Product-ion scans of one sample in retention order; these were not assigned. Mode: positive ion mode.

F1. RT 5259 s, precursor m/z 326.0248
       m/z  abundance
---------------------
  266.9885        999
  266.0051        440
  224.9781        189
  223.9774         47

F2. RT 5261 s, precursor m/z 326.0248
       m/z  abundance
---------------------
  266.0020        999
  308.2141        300
  266.9804        286
  307.2066        262
  309.2549        136
  265.1191         84
  268.1093         71
  251.2047         63
  280.2417         59
  284.1125         48
  240.9434         47
  290.3158         40
  291.2560         40
  194.0810         37

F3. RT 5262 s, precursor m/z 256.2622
       m/z  abundance
---------------------
  238.1938        999
  239.2137        798
  196.1385        573
  214.0916        530
  137.0536        224
  221.2822        209
  198.1064        187
  197.1790        105
   88.0580        100
  182.1497         98
  172.0742         89
  237.2938         87
  215.0519         86
  210.2386         74
  228.1486         74
  179.1602         73
  200.2490         71
  175.0980         62
  174.0633         61
  155.1360         59
  110.0391         57
  138.1351         57
  154.1944         57
  115.9277         53
  213.1744         49
  180.2085         45
  222.2422         45
  194.0865         43

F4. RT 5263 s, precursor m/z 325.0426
       m/z  abundance
---------------------
  307.2593        999
  265.0334        990
  265.9964        336
  267.1037        176
  306.2759        169
  289.3368        136
  251.1392        130
  279.2808        112
  193.1526        106
  264.2696         96
  283.2689         88
  237.1867         88
  243.0916         84
  308.2453         76
  181.0454         63
  179.0811         54
  137.0596         53
  123.1254         52
  281.1959         47
  209.1577         41
  249.3102         40
  195.1963         40
  278.2984         39
  293.1400         39
  263.2172         39
  268.1992         37
  219.1198         37
  236.0989         35

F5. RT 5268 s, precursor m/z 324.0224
       m/z  abundance
---------------------
  306.1823        999
  264.0279        687
  265.0602        615
  305.1951        355
  238.9353        243
  263.1737        237
  307.2266        233
  266.0851        161
  179.0162        149
  282.1979        126
  296.2866        115
  261.2973         99
  280.1483         96
  236.1262         93
  267.2190         89
  277.1284         86
  262.1548         83
  180.0410         83
  207.1642         76
  137.0158         75
  194.1036         69
  288.1584         66
  123.0276         61
  165.1060         61
  234.2329         57
  210.0816         56
  287.1734         55
  250.1356         55

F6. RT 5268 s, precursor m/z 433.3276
       m/z  abundance
---------------------
   98.9836        999
  186.9949        862
  104.9918        474
  149.0230        357
  210.9491        274
  208.9529        269
  238.9988        268
  268.9969        137
  123.0809         50
  105.0896         45
  109.1010         45
  194.9448         45
  347.7318         40
  165.8847         39
  269.1887         38
  174.8761         38
  174.0009         37
  136.1759         36
  131.1675         34
  142.0856         32

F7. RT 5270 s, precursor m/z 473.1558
       m/z  abundance
---------------------
  417.2179        999
  195.0358        816
  237.0821        547
  361.1553        349
  103.0751        126
  116.9678         81
  296.9410         78
  104.9922         61
  123.0415         59
  269.0994         48
  133.0367         44
  226.9818         44
  181.0832         43
  223.9725         42
  203.7697         42
  248.2129         41
  328.2252         39
  121.0778         39
  369.2463         38
  207.9572         35

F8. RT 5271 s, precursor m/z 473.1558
       m/z  abundance
---------------------
  417.2495        999
  237.0298        956
  455.3883        305
  413.2021        237
  415.2249        155
  456.2130        107
  195.0070         90
  391.0951         85
  429.1655         72
  389.2223         66
  399.2121         58
  385.3315         57
  438.2619         57
  255.2184         49
  465.1675         47
  431.1077         46
  361.3524         39
  363.0110         34
  333.1944         32
  289.1008         32
  437.2910         32
  331.0803         30

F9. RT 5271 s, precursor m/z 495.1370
       m/z  abundance
---------------------
  259.0641        999
  439.2018        553
  383.1397        339
  327.0771         81

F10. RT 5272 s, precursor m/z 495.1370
       m/z  abundance
---------------------
  259.0430        999
  439.2264        739
  477.4465        152
  435.2622        112
  413.1504         79
  476.4908         66
  383.1721         48
  437.3154         44
  410.1349         39
  421.2338         36
  478.3769         33

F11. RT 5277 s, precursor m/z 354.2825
       m/z  abundance
---------------------
  103.0584        999
  175.0103        503
  337.2268        395
  336.2721        296
  296.1413         58
  269.0564         50
  294.1525         49
  318.2937         46
  294.9994         40

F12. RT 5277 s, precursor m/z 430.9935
       m/z  abundance
---------------------
   98.9837        999
  104.9919        737
  311.2939        668
  208.9528        380
  210.9501        222
  312.2976        166
  320.9186         83
  316.9300         50
  342.0183         41
  207.9637         38
  412.0615         37
  318.9198         36
  182.8683         33
  339.9463         32
  121.0996         32
  161.0206         31
  422.2739         30

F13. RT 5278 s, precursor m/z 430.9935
       m/z  abundance
---------------------
  320.9308        999
  311.2825        899
  413.3650        718
  349.0766        530
  318.9510        445
  312.3771        325
  412.3926        257
  343.1449        223
  236.8930        218
  371.3173        206
  104.9676        171
  259.0483        151
  208.8674        111
  414.2700        111
  210.9259        110
  357.1821        107
  395.3234        105
  345.2690         95
  346.1881         89
  373.2295         82
  346.8893         74
  342.0500         65
  369.3769         60
  322.0608         59
  253.1975         54
  386.3723         54
  388.1946         53
  269.0248         52

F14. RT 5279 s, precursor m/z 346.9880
       m/z  abundance
---------------------
  104.9917        999
  286.9792        457
  314.2291        258
  242.8515        249
  235.1954        243
  329.2237        230
  141.0054        226
  175.0751        226
  270.7626        210
  207.9655        175

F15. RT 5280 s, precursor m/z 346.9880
       m/z  abundance
---------------------
  329.2799        999
  287.2780        448
  289.1587        355
  319.2901        280
  305.1077        242
  264.8444        232
  330.3904        224
  233.2540        204
  262.1088        203
  303.2712        175
  186.9807        159
  273.1781        151
  179.2265        117
  312.0250        106
  191.1700         94
  225.1953         92
  163.0567         90
  221.1823         90
  283.0311         90
  328.3475         86
  217.1871         85
  219.1595         78
  247.1931         78
  291.2307         75
  258.1905         72
  275.1949         66
  241.1267         65
  259.1243         63

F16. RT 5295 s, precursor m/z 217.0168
       m/z  abundance
---------------------
  157.0475        999
  199.1498        473
  173.1044        465
  155.0444        361
  175.0827        138
  158.0072        108
  114.0610         84
  174.1732         65
  198.1389         59
  189.2097         49
  129.9863         44
  175.9539         36
  129.0976         36
  161.1501         36
  115.1429         35
  159.1706         34
   89.1257         32

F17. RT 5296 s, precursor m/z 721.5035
       m/z  abundance
---------------------
  703.6332        999
  661.4788        821
  663.4871        275
  702.8895        195
  704.7211        189
  637.2325        182
  639.5765        161
  397.3967        147
  662.6130        141
  616.3249        126
  636.1030         98
  551.7795         95
  650.1553         92
  677.6018         89
  660.8181         84
  647.6719         82
  517.3849         80
  537.5783         77
  678.8094         75
  561.5004         75
  465.3878         72
  685.5833         69
  508.3543         67
  485.2966         67
  603.9263         66
  475.4688         65
  540.5341         62
  490.9720         61

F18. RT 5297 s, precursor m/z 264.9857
       m/z  abundance
---------------------
  222.9759        999
  264.9861        549
  223.9774        278
  221.9919         68
  247.2411         61
  224.9786         34

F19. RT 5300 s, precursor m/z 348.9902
       m/z  abundance
---------------------
  331.2872        999
  267.0533        537
  289.2069        365
  291.2337        210
  330.3842        171
  332.3490        158
  186.9763        131
  233.1111        107
  223.2306        105
  273.2599        101
  303.1576         91
  320.3153         74
  167.0440         65
  315.2139         64
  243.1768         64
  251.1952         62
  165.1940         62
  195.0658         60
  288.2992         59
  191.1554         57
  211.2443         56
  235.2065         55
  205.1082         49
  247.2794         49
  111.1420         46
  260.2862         42
  259.1812         39
  181.1688         39

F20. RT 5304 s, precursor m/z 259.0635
       m/z  abundance
---------------------
  217.1042        999
  241.1591        715
  242.0629        354
  199.0562        274
  156.9721        273
  177.0092        247
  198.1382        176
  173.9984        134
  213.1242        114
  201.1974         90
  240.2936         82
  176.1383         74
  194.1890         72
  216.2475         70
  231.0284         60
  127.1216         59
  147.1803         57
  200.1115         54
  211.2085         49
  135.0680         46
  215.0867         43
  185.0565         42
  154.1516         38
  214.1816         35
  159.0633         32
  145.0956         32
  182.0794         31
   95.1034         31

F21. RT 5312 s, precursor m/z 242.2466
       m/z  abundance
---------------------
  242.2470        999
  182.9733         71
  181.9788         33
  182.0248         33
  139.9683         30
  138.9841         21
  140.9983         20
  183.9926         18
  179.0058         17
  189.0010         12
  164.9994          7
  164.9621          7
  224.1269          7
  163.9682          6
  102.0905          5
  225.1821          5
  164.9873          5

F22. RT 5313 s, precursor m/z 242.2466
       m/z  abundance
---------------------
  181.9667        999
  182.9428        854
  225.1869        356
  224.1345        356
  183.9890        310
  200.0399        106
  181.1961         90
  201.0502         88
  199.0782         60
  128.0849         44
  207.2319         31

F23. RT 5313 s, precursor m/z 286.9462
       m/z  abundance
---------------------
  104.9918        999
  177.0669        126
  204.9565         33

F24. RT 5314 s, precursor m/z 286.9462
       m/z  abundance
---------------------
  104.9035        999
  269.2054        500
  228.9069        237
  205.0460        200
  155.0433        140
  245.0480        132
  227.1655        123
  228.2732        102
  225.0312         98
  270.2397         95
  213.0675         94
  268.2081         83
  259.1058         83
  244.0721         72
  161.0450         63
  138.9044         63
  176.9589         59
  251.2429         57
  187.0641         56
  203.2361         49
  226.1308         43
  241.1479         41
  168.9996         39
  204.1573         38
  115.0978         35
  196.1437         31

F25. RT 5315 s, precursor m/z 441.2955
       m/z  abundance
---------------------
  423.3189        999
  381.1909        893
  383.1573        406
  359.1270        394
  315.1024        287
  367.1720        275
  309.1621        195
  357.1562        193
  253.0669        164
  382.2736        160
  353.1474        153
  405.2840        145
  397.2841        144
  424.2629        140
  311.1551        134
  181.0458        129
  380.4159        123
  259.1113        122
  323.2144        112
  301.1775        111
  356.0616        107
  339.2892         98
  385.1529         94
  267.1708         92
  185.0863         90
  269.1542         90
  209.1235         89
  283.1813         86

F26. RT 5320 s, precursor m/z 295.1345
       m/z  abundance
---------------------
  277.1721        999
  237.0874        377
  235.0175        293
  179.0179        157
  259.1959        131
  267.0431        118
  137.0619        115
  276.2414        109
  278.1889        103
  221.1700         91
  236.1910         90
  123.0437         90
  249.3022         80
  149.1875         73
  181.0020         70
  223.1589         70
  177.1368         69
  253.2326         66
  193.1519         66
  207.1889         58
  157.1864         55
  209.0763         51
   97.0803         50
  213.1891         46
  211.1367         45
  238.2047         45
  239.1211         42
  217.1469         40

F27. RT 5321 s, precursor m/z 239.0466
       m/z  abundance
---------------------
  196.0389        999
  197.0400        517
  179.0264        481
  116.9675        411
  195.0355        407
  138.0000        286
  180.9943        196
  117.9708        184
  161.9998        142
  182.1534         93
  222.1848         41
  134.9784         34

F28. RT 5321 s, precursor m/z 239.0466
       m/z  abundance
---------------------
  178.9883        999
  196.0145        941
  197.0081        463
  221.2008        402
  195.0047        343
  182.1196        110
  222.1392         95
  181.0524         87
  133.0230         75
  178.0629         50
  193.0809         46
  138.0813         41
  164.0527         40
  203.1436         37
  124.0559         34

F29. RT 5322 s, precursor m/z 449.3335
       m/z  abundance
---------------------
  149.0220        999
  179.0258        731
  266.9905        723
  224.9768        678
  150.0266        563
  431.3652        448
  342.4134        386
  207.9446        358
  274.1405        353
  172.0239        338
  128.9079        330
  124.8367        321
  105.0535        312
  147.1115        309

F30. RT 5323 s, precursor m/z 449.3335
       m/z  abundance
---------------------
  431.4041        999
  389.2716        514
  367.2408        348
  432.3376        319
  141.1867        286
  291.2127        269
  391.1575        263
  290.2104        236
  365.2087        184
  309.2716        174
  390.1315        164
  142.0745        163
  413.4469        152
  407.3183        138
  289.2519        127
  392.2192        120
  361.4051        104
   99.1097         85
   85.0727         83
   86.1178         75
  349.3017         73
  405.2793         71
  335.3454         68
  377.3134         68
  333.2343         65
  308.2262         57
  305.3481         57
  277.2891         52

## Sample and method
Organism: Homo sapiens
Mass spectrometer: LTQ Orbitrap Velos
Sample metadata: method: lipidomics, positive mode; treatment: MERS-CoV delta16 mutant infection; material: Calu-3 2B4 cells; time: 24 hours
Study: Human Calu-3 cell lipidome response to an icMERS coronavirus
